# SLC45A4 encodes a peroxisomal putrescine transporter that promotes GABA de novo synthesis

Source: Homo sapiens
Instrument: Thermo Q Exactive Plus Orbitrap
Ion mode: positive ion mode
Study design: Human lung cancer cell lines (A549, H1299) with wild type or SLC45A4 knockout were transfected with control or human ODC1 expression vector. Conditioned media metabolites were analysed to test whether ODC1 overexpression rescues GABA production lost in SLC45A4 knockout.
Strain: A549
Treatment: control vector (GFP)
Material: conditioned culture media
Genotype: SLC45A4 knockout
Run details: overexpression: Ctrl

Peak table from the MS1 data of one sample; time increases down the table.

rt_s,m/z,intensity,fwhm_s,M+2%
88,318.264,4.5e4,17,-
88,613.359,4.1e4,7,-
88,200.237,4.0e4,10,-
89,476.307,1.3e5,22,-
89,358.207,1.2e5,23,-
89,219.110,1.1e5,21,-
89,140.068,8.7e4,23,-
89,402.234,8.3e4,20,-
89,260.044,8.0e4,14,-
89,604.354,5.6e4,20,-
89,209.139,5.3e4,30,-
89,335.181,5.2e4,37,-
89,389.258,5.1e4,15,-
89,195.114,5.1e4,4,-
89,723.513,4.3e4,15,-
89,564.359,9.1e4,18,-
89,152.071,5.8e4,21,-
89,345.231,5.7e4,18,-
89,100.051,5.1e4,31,-
89,178.108,4.8e4,39,-
89,138.030,4.5e4,3,-
89,224.980,4.1e4,18,-
89,117.030,4.2e4,20,-
90,186.996,6.4e4,17,-
90,227.991,6.1e4,27,-
90,226.165,5.7e4,23,-
90,141.102,4.5e4,23,-
90,253.175,4.1e4,3,-
90,75.100,6.9e4,27,-
90,169.127,5.7e4,34,-
90,115.062,5.4e4,14,-
90,668.822,5.2e4,7,-
90,446.260,5.0e4,21,-
90,512.895,4.2e4,8,-
90,116.046,4.1e4,28,-
90,685.849,4.1e4,4,-
90,256.014,1.1e5,15,-
90,157.170,1.1e5,24,-
90,100.087,7.2e4,21,-
90,127.123,7.2e4,23,-
90,226.144,5.1e4,25,-
90,620.885,4.3e4,8,-
91,201.073,1.2e5,38,-
91,162.907,1.1e5,26,-
91,158.097,4.6e4,34,-
91,221.078,4.5e4,1,-
91,119.086,4.6e4,36,-
92,75.045,9.6e4,20,-
92,173.129,4.8e4,21,-
92,197.122,6.6e4,43,-
92,116.071,5.8e4,39,-
93,74.061,7.9e4,36,-
93,103.132,4.6e4,27,-
94,141.114,7.5e4,36,-
94,89.116,6.4e4,21,-
94,96.056,4.3e4,32,-
94,76.076,4.4e4,12,-
94,628.383,4.2e4,4,-
95,111.067,5.7e4,33,-
95,174.113,4.2e4,15,-
95,560.328,5.0e4,19,-
95,516.302,4.9e4,21,-
95,205.143,4.7e4,29,-
95,202.144,4.2e4,33,-
96,574.938,4.6e4,7,-
97,647.459,5.2e4,17,-
97,121.065,5.1e4,35,-
97,547.320,4.2e4,7,-
97,177.112,4.3e4,11,-
99,182.139,3.9e4,2,-
100,181.015,5.1e4,16,-
100,567.942,9.7e4,4,-
101,573.912,8.8e4,2,-
101,393.298,4.1e4,20,-
101,550.915,1.0e5,4,-
101,478.859,1.0e5,3,-
101,540.890,9.8e4,4,-
101,586.963,9.7e4,4,-
101,612.940,8.0e4,4,-
101,593.938,7.4e4,2,-
101,617.887,6.9e4,3,-
101,591.887,6.3e4,4,-
101,512.895,5.9e4,5,-
101,577.873,5.1e4,4,-
101,583.932,4.3e4,5,-
101,495.868,4.0e4,3,-
101,392.288,4.0e4,29,-
103,488.395,4.8e4,25,-
106,224.149,4.2e4,35,-
108,254.005,1.5e5,21,-
109,230.989,1.0e5,20,-
109,337.105,2.0e5,93,-
109,363.228,5.8e4,40,-
109,256.264,4.3e4,25,-
109,366.140,4.2e4,19,-
109,249.050,1.8e5,91,-
109,269.016,1.2e5,19,-
109,264.060,1.1e5,22,-
109,163.983,4.3e4,17,-
111,299.110,1.1e5,98,-
